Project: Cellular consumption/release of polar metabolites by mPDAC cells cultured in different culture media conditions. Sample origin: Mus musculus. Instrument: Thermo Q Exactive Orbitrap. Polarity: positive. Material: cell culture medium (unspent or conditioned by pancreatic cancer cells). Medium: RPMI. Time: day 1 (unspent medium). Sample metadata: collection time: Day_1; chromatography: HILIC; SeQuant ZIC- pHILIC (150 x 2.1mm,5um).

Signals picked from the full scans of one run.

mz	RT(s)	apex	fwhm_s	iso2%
349.231	876	2.3e6	17	-
197.101	876	1.7e6	27	-
175.140	876	1.3e6	10	-
130.098	877	2.5e6	33	-
194.085	877	1.3e6	74	-
355.251	877	1.0e6	14	-
175.119	878	6.9e8	27	-
181.139	878	1.2e8	27	-
70.065	878	1.6e6	23	-
386.207	878	1.5e6	19	-
83.061	878	1.0e6	118	-
182.137	879	1.5e6	29	-
158.093	880	3.2e6	36	-
175.130	880	2.6e6	23	-
371.213	880	9.1e5	17	-
176.117	881	8.9e6	27	-
180.136	881	5.0e6	25	-
175.102	881	7.8e5	12	-
116.071	881	6.5e5	26	-
175.142	883	1.8e6	17	-
175.132	883	1.1e6	27	-
181.149	883	6.9e5	15	-
172.134	886	1.4e6	395	-
175.093	886	9.4e5	18	-
181.132	887	7.9e5	15	-
175.099	889	9.6e5	7	-
175.113	911	9.5e5	19	-
156.077	923	8.4e5	94	-
104.071	939	4.9e6	46	-
104.071	943	5.2e6	5	-
104.071	960	5.4e6	7	-
